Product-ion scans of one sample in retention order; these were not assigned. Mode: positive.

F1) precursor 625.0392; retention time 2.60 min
SMALL (0-10%):
477.989
MEDIUM (10-40%):
540.006,623.032
LARGE (40-100%):
622.029

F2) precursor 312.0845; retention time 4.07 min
SMALL (0-10%):
157.077,173.058,218.023,245.101
MEDIUM (10-40%):
92.052,108.044,156.011
LARGE (40-100%):
156.077

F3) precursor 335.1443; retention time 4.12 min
SMALL (0-10%):
166.050,167.044,318.138
MEDIUM (10-40%):
317.133,335.141
LARGE (40-100%):
164.040,165.047

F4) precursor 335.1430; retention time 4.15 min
SMALL (0-10%):
131.059,163.033,166.051,167.046
MEDIUM (10-40%):
317.129
LARGE (40-100%):
164.041,165.047,335.142

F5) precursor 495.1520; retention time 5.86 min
SMALL (0-10%):
123.040,124.989,138.066,153.054,164.078,237.108
MEDIUM (10-40%):
438.196
LARGE (40-100%):
437.195

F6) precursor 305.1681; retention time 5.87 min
SMALL (0-10%):
132.066,163.034
MEDIUM (10-40%):
166.050,305.165
LARGE (40-100%):
164.040,165.048

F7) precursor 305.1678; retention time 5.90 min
SMALL (0-10%):
107.075,166.049
MEDIUM (10-40%):
303.306,305.165
LARGE (40-100%):
164.039,165.047

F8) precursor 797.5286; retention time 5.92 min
SMALL (0-10%):
137.061,255.118,295.150,383.165,438.155,439.199
MEDIUM (10-40%):
438.196
LARGE (40-100%):
437.192,797.523

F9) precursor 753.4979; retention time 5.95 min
SMALL (0-10%):
119.085
MEDIUM (10-40%):
437.194,438.201
LARGE (40-100%):
753.497

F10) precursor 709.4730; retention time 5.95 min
SMALL (0-10%):
209.077,295.154,438.196
MEDIUM (10-40%):
437.188
LARGE (40-100%):
709.475

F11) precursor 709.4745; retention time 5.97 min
SMALL (0-10%):
97.067,197.077,295.150,438.194,706.462
MEDIUM (10-40%):
437.189
LARGE (40-100%):
709.473

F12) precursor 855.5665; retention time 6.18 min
SMALL (0-10%):
855.467
LARGE (40-100%):
855.568

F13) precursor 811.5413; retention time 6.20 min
SMALL (0-10%):
193.085
LARGE (40-100%):
811.541

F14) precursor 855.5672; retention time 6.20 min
SMALL (0-10%):
423.133
LARGE (40-100%):
855.563

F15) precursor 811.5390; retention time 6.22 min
SMALL (0-10%):
811.434
LARGE (40-100%):
811.542

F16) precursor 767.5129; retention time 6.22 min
SMALL (0-10%):
223.095
LARGE (40-100%):
767.515

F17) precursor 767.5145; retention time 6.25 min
SMALL (0-10%):
767.374
LARGE (40-100%):
767.510

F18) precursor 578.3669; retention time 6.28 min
SMALL (0-10%):
89.061,133.090,153.051,575.385
LARGE (40-100%):
578.364

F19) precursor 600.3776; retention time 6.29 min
SMALL (0-10%):
123.043,133.085,181.083,193.124,212.968,231.051,325.127
LARGE (40-100%):
600.377

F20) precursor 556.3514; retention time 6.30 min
SMALL (0-10%):
89.060,123.042,177.108,191.128,197.078,225.072,235.127
MEDIUM (10-40%):
237.107
LARGE (40-100%):
556.352

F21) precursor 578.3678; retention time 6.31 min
SMALL (0-10%):
89.062,177.090
LARGE (40-100%):
578.367

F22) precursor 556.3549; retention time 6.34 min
SMALL (0-10%):
80.949,101.098,133.087,137.056,163.072,237.111,553.343,553.846,554.310
LARGE (40-100%):
556.349

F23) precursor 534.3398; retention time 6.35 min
SMALL (0-10%):
133.091,137.058,197.079,309.129,531.342
LARGE (40-100%):
534.338

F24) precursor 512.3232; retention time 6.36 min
SMALL (0-10%):
157.023,195.064,237.118,295.151,323.152,509.323,509.818
LARGE (40-100%):
512.322

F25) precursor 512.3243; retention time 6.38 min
SMALL (0-10%):
326.162,327.143,510.314
LARGE (40-100%):
512.325

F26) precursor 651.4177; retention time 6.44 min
SMALL (0-10%):
89.060,133.087,145.125,369.190,649.403
LARGE (40-100%):
651.412

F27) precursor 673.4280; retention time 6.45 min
SMALL (0-10%):
80.949,89.060,239.087,383.205
MEDIUM (10-40%):
133.086
LARGE (40-100%):
673.423

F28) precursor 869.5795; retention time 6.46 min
SMALL (0-10%):
179.072
LARGE (40-100%):
869.582

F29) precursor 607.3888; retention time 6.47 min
SMALL (0-10%):
89.061,133.085,335.216,604.366,605.329
LARGE (40-100%):
607.387

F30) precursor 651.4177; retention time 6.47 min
SMALL (0-10%):
188.993,237.117,295.148,649.422
LARGE (40-100%):
651.410

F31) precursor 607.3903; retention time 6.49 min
SMALL (0-10%):
89.060,103.076,177.111,181.084,197.079,205.138,604.380,604.880,605.386
LARGE (40-100%):
607.386

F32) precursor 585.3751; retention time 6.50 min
SMALL (0-10%):
89.059,133.084,223.092,279.198,357.147,558.025
LARGE (40-100%):
585.370

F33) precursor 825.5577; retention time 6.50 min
SMALL (0-10%):
295.119,823.538
LARGE (40-100%):
825.555

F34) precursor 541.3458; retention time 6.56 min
SMALL (0-10%):
123.044,195.097,251.124,277.143,295.155,325.167,538.333
LARGE (40-100%):
541.344

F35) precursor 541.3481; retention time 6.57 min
SMALL (0-10%):
89.061,123.081,177.090,193.087,195.102
LARGE (40-100%):
541.344

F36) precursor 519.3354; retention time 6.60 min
SMALL (0-10%):
133.084,201.044,516.325,516.839
LARGE (40-100%):
519.332

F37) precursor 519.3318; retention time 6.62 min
SMALL (0-10%):
85.067,176.030,181.084,197.079,221.109,279.091
LARGE (40-100%):
519.333

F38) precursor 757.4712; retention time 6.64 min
SMALL (0-10%):
89.057,754.532
LARGE (40-100%):
757.471

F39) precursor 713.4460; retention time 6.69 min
SMALL (0-10%):
103.076,195.098,237.113,421.240
LARGE (40-100%):
713.445

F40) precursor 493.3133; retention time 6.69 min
SMALL (0-10%):
111.078,143.070,251.090,433.298
LARGE (40-100%):
493.313

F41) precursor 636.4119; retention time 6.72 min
SMALL (0-10%):
103.074,145.121,147.101,207.099,367.261,421.231,633.391,634.378
LARGE (40-100%):
636.407

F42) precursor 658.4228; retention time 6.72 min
SMALL (0-10%):
89.062,195.096,399.284,419.182
LARGE (40-100%):
658.418

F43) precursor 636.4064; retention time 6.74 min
SMALL (0-10%):
103.072,177.021,419.181,634.407
LARGE (40-100%):
636.408

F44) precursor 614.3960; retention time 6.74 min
SMALL (0-10%):
87.065,89.058,123.044,165.047,181.079,208.134,385.193,611.372,612.055
LARGE (40-100%):
614.393

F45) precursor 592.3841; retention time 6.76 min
SMALL (0-10%):
89.059,133.083,223.092,237.107,253.101,319.224,381.202,531.314,589.366
LARGE (40-100%):
592.379

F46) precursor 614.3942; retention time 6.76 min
SMALL (0-10%):
80.948,133.087,137.056,324.947,371.167
LARGE (40-100%):
614.393

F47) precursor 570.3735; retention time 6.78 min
LARGE (40-100%):
89.063,133.085,155.071,181.083,251.128,267.118,323.154,383.206

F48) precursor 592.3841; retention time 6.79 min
SMALL (0-10%):
89.061,179.067,181.085,590.365
LARGE (40-100%):
592.378

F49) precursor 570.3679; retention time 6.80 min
SMALL (0-10%):
89.060,123.047,123.081,145.122,181.086,279.136,397.183,567.851,568.684
LARGE (40-100%):
570.366

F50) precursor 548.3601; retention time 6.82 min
LARGE (40-100%):
103.076,123.081,197.077,251.093,531.260,545.844

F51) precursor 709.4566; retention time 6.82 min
SMALL (0-10%):
209.079
LARGE (40-100%):
709.453

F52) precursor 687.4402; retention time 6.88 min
SMALL (0-10%):
101.061,101.096,133.087,181.087,684.433
LARGE (40-100%):
687.442

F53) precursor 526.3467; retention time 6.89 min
SMALL (0-10%):
279.139,351.179,523.322
LARGE (40-100%):
526.340

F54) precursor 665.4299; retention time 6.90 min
SMALL (0-10%):
103.071,123.041,147.100
LARGE (40-100%):
665.426

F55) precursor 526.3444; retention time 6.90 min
SMALL (0-10%):
89.060,123.041,237.108,523.829,524.314
LARGE (40-100%):
526.341

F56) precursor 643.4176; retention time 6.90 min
SMALL (0-10%):
85.065,89.060,123.039,125.023,133.087,137.052,159.136,209.076,640.407
LARGE (40-100%):
643.415

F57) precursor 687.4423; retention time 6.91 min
SMALL (0-10%):
85.064,89.059,109.104,123.042,133.088,137.059,147.097,159.138,193.081
LARGE (40-100%):
687.441

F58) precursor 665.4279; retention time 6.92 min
SMALL (0-10%):
89.059,101.057,175.023,212.094,662.408,662.914
LARGE (40-100%):
665.427

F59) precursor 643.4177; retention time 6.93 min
SMALL (0-10%):
89.059,97.065,133.083,177.115,237.173,638.582,641.752
LARGE (40-100%):
643.412

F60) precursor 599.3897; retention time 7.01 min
SMALL (0-10%):
133.086,147.105,291.156,295.151,297.125,596.389,596.879,597.394,597.722
LARGE (40-100%):
599.387

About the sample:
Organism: Ceratotherium simum simum
Acquired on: maXis
Preparation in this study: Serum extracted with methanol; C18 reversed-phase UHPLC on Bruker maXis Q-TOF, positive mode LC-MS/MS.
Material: serum
Treatment: undigested
Extract: methanol
Title: SD Zoo - Rhino serum - 2020
MassIVE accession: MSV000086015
